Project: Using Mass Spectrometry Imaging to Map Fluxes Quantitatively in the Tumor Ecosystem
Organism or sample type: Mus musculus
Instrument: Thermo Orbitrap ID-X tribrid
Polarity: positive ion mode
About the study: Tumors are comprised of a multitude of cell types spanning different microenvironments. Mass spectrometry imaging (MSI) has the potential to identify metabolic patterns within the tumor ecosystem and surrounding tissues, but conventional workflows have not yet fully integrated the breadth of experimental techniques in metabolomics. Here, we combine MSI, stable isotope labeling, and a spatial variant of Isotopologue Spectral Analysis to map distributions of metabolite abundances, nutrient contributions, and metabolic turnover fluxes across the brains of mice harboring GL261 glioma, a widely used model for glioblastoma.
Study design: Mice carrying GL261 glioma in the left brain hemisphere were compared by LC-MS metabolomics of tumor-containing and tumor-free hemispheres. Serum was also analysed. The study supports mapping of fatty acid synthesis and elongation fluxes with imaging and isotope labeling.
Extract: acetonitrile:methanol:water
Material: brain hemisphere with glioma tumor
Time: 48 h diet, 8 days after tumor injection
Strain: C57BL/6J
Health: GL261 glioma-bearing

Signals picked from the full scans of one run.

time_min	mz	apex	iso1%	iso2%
9.46	139.018	4.8e3	-	-
9.46	202.967	3.9e3	-	-
9.46	154.086	3.1e3	-	-
9.49	105.045	1.4e4	-	-
9.49	175.144	1.2e4	-	-
9.49	103.075	5.9e3	-	-
9.49	151.061	5.5e3	-	-
9.49	86.060	5.3e3	-	-
9.49	72.081	5.2e3	-	-
9.49	157.028	4.3e3	-	-
9.49	86.096	4.0e3	-	-
9.49	123.964	3.6e3	-	-
9.49	172.116	2.9e3	-	-
9.52	126.055	4.2e3	-	-
9.52	137.046	3.8e3	-	-
9.52	529.903	3.2e3	-	-
9.52	133.063	3.0e3	-	-
9.52	114.055	2.6e3	-	-
9.56	130.159	1.5e4	-	-
9.56	152.071	1.2e4	-	-
9.56	132.102	5.4e3	-	-
9.56	226.180	4.6e3	-	-
9.56	166.086	3.7e3	-	-
9.59	79.042	6.3e4	-	-
9.59	81.045	5.4e4	-	-
9.59	91.029	4.9e4	-	-
9.59	112.050	8.9e3	-	-
9.59	115.087	5.8e3	-	-
9.59	199.987	4.9e3	-	-
9.59	127.086	3.0e3	-	-
9.59	168.069	2.7e3	-	-
9.59	405.846	2.7e3	-	-
9.62	74.096	6.4e4	-	-
9.62	145.134	1.5e4	-	-
9.62	203.147	1.4e4	-	-
9.62	369.250	1.3e4	18	-
9.62	93.045	7.9e3	-	-
9.62	185.129	6.8e3	-	-
9.62	134.012	2.6e3	-	-
9.65	179.128	7.2e3	-	-
9.69	357.250	1.4e4	22	-
9.69	206.154	4.0e3	-	-
9.72	190.107	8.8e3	-	-
9.72	116.143	5.2e3	-	-
9.72	72.081	4.3e3	-	-
9.72	118.065	4.1e3	-	-
9.72	116.002	4.0e3	-	-
9.72	126.066	3.0e3	-	-
9.72	120.065	2.8e3	-	-
9.75	121.086	1.1e4	-	-
9.75	214.927	6.9e3	-	-
9.75	86.060	6.5e3	-	-
9.75	111.055	5.2e3	-	-
9.75	414.862	4.3e3	-	-
9.78	92.036	6.1e4	-	-
9.78	189.158	5.4e4	17	-
9.78	212.092	5.0e4	-	-
9.78	306.082	2.9e4	-	-
9.78	74.096	2.8e4	13	-
9.78	158.959	1.9e4	-	-
9.78	81.044	1.6e4	-	-
9.78	152.071	1.5e4	-	-
9.78	156.075	1.3e4	-	-
9.78	83.060	1.2e4	-	-
9.78	189.157	1.0e4	-	-
9.78	288.071	6.5e3	-	-
9.78	116.071	6.1e3	-	-
9.78	199.180	5.2e3	-	-
9.78	91.054	3.7e3	-	-
9.78	139.018	3.7e3	-	-
9.78	553.846	3.4e3	-	-
9.78	162.112	2.9e3	-	-
9.82	190.107	8.7e3	-	-
9.82	139.123	8.6e3	-	-
9.82	158.154	7.9e3	-	-
9.82	115.087	7.5e3	-	-
9.82	130.086	7.3e3	-	-
9.82	131.118	7.1e3	-	-
9.82	123.100	5.8e3	-	-
9.82	123.964	4.4e3	-	-
9.82	235.966	4.3e3	-	-
9.82	471.885	3.8e3	-	-
9.82	84.044	3.7e3	-	-
9.82	212.088	3.2e3	-	-
9.82	204.089	3.0e3	-	-
9.85	344.059	2.9e4	-	-
9.85	304.066	2.7e4	10	-
9.85	367.135	1.7e4	-	-
9.85	276.071	1.2e4	-	-
9.85	112.051	9.3e3	-	-
9.85	286.056	8.9e3	-	-
9.85	258.061	6.7e3	-	-
9.85	360.033	6.1e3	-	-
9.85	100.112	4.8e3	-	-
9.88	144.982	4.9e4	-	-
9.88	84.081	5.6e3	-	-
9.88	72.081	4.3e3	-	-
9.88	714.725	3.1e3	-	-
9.88	317.015	2.8e3	-	-
9.91	190.163	2.0e4	-	-
9.91	178.975	1.4e4	-	-
9.91	253.965	1.0e4	-	-
9.91	115.087	7.1e3	-	-
9.91	118.065	3.6e3	-	-
9.91	779.606	3.4e3	-	-
9.91	144.065	3.0e3	-	-
9.91	92.032	2.7e3	-	-
9.94	100.076	6.7e3	-	-
9.94	123.040	4.2e3	-	-
9.94	106.053	3.9e3	-	-
9.94	456.909	3.3e3	-	-
9.94	154.123	3.1e3	-	-
9.98	122.096	7.9e4	-	-
9.98	74.096	7.5e4	-	-
9.98	374.917	6.4e4	-	-
9.98	79.042	5.8e4	-	-
9.98	156.077	5.4e4	-	-
9.98	394.891	4.2e4	-	-
9.98	550.881	4.1e4	-	-
9.98	105.045	1.4e4	-	-
9.98	114.091	8.3e3	-	-
9.98	113.107	6.5e3	-	-
9.98	116.143	5.7e3	-	-
9.98	89.060	5.4e3	-	-
9.98	88.076	4.7e3	-	-
9.98	111.055	4.7e3	-	-
9.98	86.096	4.3e3	-	-
9.98	392.915	4.2e3	-	-
9.98	139.018	4.0e3	-	-
9.98	110.060	3.5e3	-	-
10.01	95.060	6.9e3	-	-
10.01	123.964	5.1e3	-	-
10.01	111.092	4.8e3	-	-
10.01	195.123	4.1e3	-	-
10.01	880.827	3.9e3	-	-
10.01	96.044	3.7e3	-	-
10.04	352.928	4.4e4	-	-
10.04	91.028	1.3e4	-	-
10.04	236.934	7.5e3	-	-
10.04	374.910	5.0e3	-	-
10.04	528.887	3.2e3	-	-
10.07	529.902	2.7e3	-	-
10.11	190.107	7.7e3	-	-
10.11	132.102	5.5e3	-	-
10.11	191.091	3.9e3	-	-
10.11	86.096	3.0e3	-	-
10.11	238.024	2.9e3	-	-
10.11	413.988	2.8e3	-	-
10.14	139.123	8.9e3	-	-
10.14	112.051	7.0e3	-	-
10.14	113.107	6.7e3	-	-
10.14	116.143	6.3e3	-	-
10.14	100.076	5.9e3	-	-
10.14	163.133	5.6e3	-	-
10.14	123.964	5.4e3	-	-
10.14	111.055	4.1e3	-	-
10.14	103.086	3.8e3	-	-
10.17	121.966	1.2e4	-	-
10.17	95.060	6.6e3	-	-
10.17	113.071	5.1e3	-	-
10.17	103.075	5.1e3	-	-
10.17	147.076	4.9e3	-	-
10.17	151.061	4.2e3	-	-
10.21	86.059	8.4e3	-	-
10.21	191.139	4.6e3	-	-
10.24	86.060	3.6e4	-	-
10.24	104.037	1.0e4	-	-
10.24	103.087	4.9e3	-	-
10.24	123.080	4.5e3	-	-
10.24	166.086	4.3e3	-	-
10.24	390.891	3.6e3	-	-
10.24	91.054	3.2e3	-	-
10.24	152.091	3.1e3	-	-
10.24	107.060	2.6e3	-	-
10.27	112.050	9.4e3	-	-
10.27	114.091	8.1e3	-	-
10.27	190.107	7.9e3	-	-
10.27	158.154	6.6e3	-	-
10.27	132.102	6.0e3	-	-
10.27	111.055	5.2e3	-	-
10.27	188.070	4.6e3	-	-
10.27	90.055	3.4e3	-	-
10.27	92.032	2.9e3	-	-
10.30	123.055	4.1e4	-	-
10.30	83.060	1.0e4	-	-
10.30	88.076	5.3e3	-	-
10.30	170.117	4.2e3	-	-
10.30	96.044	4.1e3	-	-
10.30	530.903	3.3e3	-	-
10.30	133.097	3.2e3	-	-
10.30	393.920	2.6e3	-	-
10.34	145.134	1.8e4	-	-
10.34	203.086	1.2e4	-	-
10.34	132.077	7.7e3	-	-
10.34	102.055	4.1e3	-	-
10.34	195.123	4.0e3	-	-
10.34	97.076	3.2e3	-	-
10.34	105.070	2.7e3	-	-
10.37	130.159	1.8e4	-	-
10.37	152.071	1.2e4	-	-
